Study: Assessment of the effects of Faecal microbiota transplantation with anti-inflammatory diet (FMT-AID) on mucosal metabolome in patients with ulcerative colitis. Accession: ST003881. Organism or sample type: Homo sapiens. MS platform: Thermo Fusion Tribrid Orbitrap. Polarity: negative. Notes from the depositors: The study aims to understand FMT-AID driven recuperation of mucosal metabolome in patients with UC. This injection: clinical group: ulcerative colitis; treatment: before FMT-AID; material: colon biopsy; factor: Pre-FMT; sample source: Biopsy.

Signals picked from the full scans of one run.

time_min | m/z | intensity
0.94 | 438.9818 | 3.0e4
0.94 | 549.0633 | 2.9e4
0.94 | 356.9917 | 2.7e4
0.94 | 306.9393 | 2.7e4
0.94 | 292.9140 | 2.6e4
0.94 | 80.9666 | 2.5e4
0.94 | 176.9314 | 2.5e4
0.94 | 417.0206 | 2.5e4
0.94 | 190.9518 | 2.2e4
0.94 | 608.8365 | 2.1e4
0.94 | 336.8878 | 2.0e4
0.94 | 180.9558 | 2.0e4
0.94 | 617.0299 | 1.9e4
0.94 | 198.8931 | 1.8e4
0.94 | 672.9126 | 1.7e4
0.94 | 357.0105 | 1.6e4
0.97 | 126.9801 | 9.9e4
0.97 | 459.0313 | 8.2e4
0.97 | 137.8917 | 7.7e4
0.97 | 159.9652 | 4.9e4
0.97 | 134.8969 | 3.9e4
0.97 | 143.9703 | 3.2e4
0.97 | 429.0206 | 3.2e4
0.97 | 303.8166 | 3.1e4
0.97 | 356.9896 | 3.1e4
0.97 | 365.8169 | 2.8e4
0.97 | 560.0792 | 2.7e4
0.97 | 134.9503 | 2.4e4
0.97 | 368.9994 | 2.1e4
0.97 | 236.0236 | 2.0e4
0.97 | 394.9915 | 2.0e4
0.97 | 399.0098 | 1.9e4
0.97 | 310.9940 | 1.9e4
0.99 | 763.1929 | 9.3e4
0.99 | 133.0306 | 8.0e4
0.99 | 350.9502 | 7.1e4
0.99 | 159.0106 | 7.0e4
0.99 | 214.9963 | 6.5e4
0.99 | 232.9396 | 4.5e4
0.99 | 861.1700 | 3.3e4
0.99 | 192.9683 | 1.6e4
1.02 | 71.0137 | 1.1e5
1.02 | 333.0228 | 8.8e4
1.02 | 259.8763 | 8.1e4
1.02 | 221.9025 | 5.2e4
1.02 | 326.0651 | 3.8e4
1.02 | 303.0124 | 3.2e4
1.02 | 363.0336 | 2.8e4
1.02 | 343.0520 | 2.6e4
1.02 | 211.0014 | 2.0e4
1.02 | 201.0055 | 1.5e4
1.05 | 116.0352 | 1.1e5
1.05 | 125.0010 | 9.5e4
1.05 | 174.0408 | 8.7e4
1.05 | 136.0281 | 8.5e4
1.05 | 362.9751 | 8.2e4
1.05 | 377.0589 | 7.9e4
1.05 | 116.0716 | 7.3e4
1.05 | 233.0781 | 7.2e4
1.05 | 217.0133 | 6.7e4
1.05 | 274.1047 | 6.6e4
1.05 | 359.0485 | 6.5e4
1.05 | 367.0663 | 5.4e4
1.05 | 290.0884 | 4.6e4
1.05 | 91.0285 | 4.5e4
1.05 | 181.0367 | 3.4e4
1.05 | 307.0481 | 3.0e4
1.05 | 237.0032 | 2.5e4
1.05 | 126.9981 | 2.5e4
1.05 | 140.9957 | 2.0e4
1.05 | 409.0388 | 2.0e4
1.08 | 152.0231 | 4.4e4
1.08 | 448.0864 | 3.5e4
1.08 | 281.0200 | 2.5e4
1.08 | 195.8161 | 2.2e4
1.08 | 382.0312 | 1.7e4
1.08 | 146.9619 | 1.6e4
1.11 | 385.0699 | 1.0e5
1.11 | 377.0841 | 6.7e4
1.11 | 439.0163 | 6.2e4
1.11 | 245.8105 | 6.1e4
1.11 | 355.0551 | 3.0e4
1.11 | 443.0704 | 2.6e4
1.11 | 80.9825 | 2.5e4
1.11 | 384.0736 | 2.0e4
1.11 | 423.0214 | 1.8e4
1.11 | 271.8270 | 1.6e4
1.11 | 298.0182 | 1.5e4
1.14 | 144.9234 | 8.8e4
1.14 | 152.9958 | 6.2e4
1.14 | 298.9106 | 6.1e4
1.14 | 503.0924 | 6.0e4
1.14 | 459.0678 | 3.2e4
1.14 | 208.8670 | 1.9e4
1.14 | 209.8084 | 1.6e4
1.14 | 259.0325 | 1.6e4
1.17 | 115.0207 | 1.2e5
1.17 | 161.0262 | 6.2e4
1.17 | 341.0298 | 4.5e4
1.17 | 114.0243 | 3.0e4
1.17 | 360.9983 | 2.9e4
1.17 | 300.0398 | 2.3e4
1.17 | 460.9984 | 1.8e4
1.17 | 280.0364 | 1.8e4
1.17 | 399.0464 | 1.7e4
1.17 | 367.9275 | 1.4e4
1.17 | 188.8661 | 1.3e4
1.20 | 200.9335 | 7.0e4
1.20 | 333.0942 | 5.1e4
1.20 | 443.1076 | 4.9e4
1.20 | 190.9730 | 4.7e4
1.20 | 244.0658 | 3.4e4
1.20 | 89.0147 | 3.1e4
1.20 | 80.9167 | 2.3e4
1.20 | 318.9604 | 2.1e4
1.20 | 333.8953 | 1.4e4
1.20 | 239.7605 | 1.4e4
1.20 | 278.9871 | 1.3e4
1.20 | 218.8960 | 1.2e4
1.20 | 88.0039 | 1.1e4
1.23 | 306.0581 | 3.2e4
1.23 | 241.7580 | 2.5e4
1.23 | 243.0277 | 2.1e4
1.23 | 298.9630 | 2.0e4
1.23 | 359.8795 | 1.8e4
1.23 | 243.7555 | 1.3e4
1.23 | 236.9784 | 1.1e4
1.23 | 608.1512 | 1.1e4
1.26 | 157.8628 | 3.7e4
1.26 | 172.8425 | 2.9e4
1.26 | 78.9187 | 2.4e4
1.26 | 248.9784 | 1.3e4
1.26 | 252.8755 | 1.1e4
1.26 | 144.0302 | 1.1e4
1.26 | 173.0819 | 1.1e4
1.26 | 172.0616 | 1.0e4
1.29 | 96.9715 | 3.2e4
1.29 | 174.8396 | 2.8e4
1.29 | 318.9968 | 2.8e4
1.29 | 266.9890 | 1.6e4
1.29 | 310.9789 | 1.4e4
1.29 | 176.8366 | 1.1e4
1.29 | 199.0432 | 8.2e3
1.32 | 89.0260 | 3.0e4
1.32 | 136.9176 | 1.9e4
1.32 | 156.8657 | 1.7e4
1.32 | 194.9767 | 1.1e4
1.32 | 172.9857 | 1.0e4
1.32 | 253.0503 | 9.6e3
1.35 | 268.8704 | 4.2e4
1.35 | 154.8687 | 2.6e4
1.35 | 133.0111 | 2.0e4
1.35 | 278.8992 | 1.5e4
1.35 | 314.8963 | 1.5e4
1.35 | 270.8675 | 1.4e4
1.35 | 428.8475 | 1.2e4
1.35 | 316.8540 | 1.2e4
1.35 | 443.8119 | 1.0e4
1.38 | 252.9054 | 5.6e4
1.38 | 336.8876 | 3.8e4
1.38 | 160.9355 | 3.4e4
1.38 | 231.8634 | 2.9e4
1.38 | 330.8706 | 2.1e4
1.38 | 434.8644 | 1.8e4
1.38 | 361.8765 | 1.7e4
1.38 | 254.9024 | 1.6e4
1.38 | 383.8088 | 1.3e4
1.38 | 403.7938 | 1.2e4
1.38 | 416.9738 | 1.2e4
1.38 | 284.8427 | 1.1e4
1.38 | 286.8433 | 1.1e4
1.38 | 151.8741 | 1.1e4
1.38 | 287.0524 | 9.6e3
1.38 | 138.8899 | 9.5e3
1.38 | 198.8884 | 9.3e3
1.41 | 221.8345 | 1.1e5
1.41 | 223.8316 | 6.7e4
1.41 | 261.8054 | 4.3e4
1.41 | 216.8988 | 3.8e4
1.41 | 206.8700 | 3.3e4
1.41 | 274.8874 | 2.9e4
1.41 | 283.8349 | 1.8e4
1.41 | 161.9136 | 1.3e4
1.41 | 226.9277 | 1.3e4
1.41 | 276.8845 | 1.3e4
1.41 | 341.7936 | 1.2e4
1.44 | 378.9815 | 7.0e4
1.44 | 164.9570 | 4.8e4
1.44 | 208.9833 | 4.1e4
1.44 | 420.0218 | 3.1e4
1.44 | 216.9191 | 2.9e4
1.44 | 110.9756 | 2.4e4
1.44 | 275.8896 | 2.0e4
1.44 | 214.8841 | 1.6e4
1.44 | 241.8923 | 1.4e4
1.44 | 152.9863 | 1.2e4
1.44 | 445.8878 | 1.2e4
1.44 | 270.9540 | 1.2e4
1.47 | 212.8870 | 2.4e4
1.47 | 300.0257 | 2.4e4
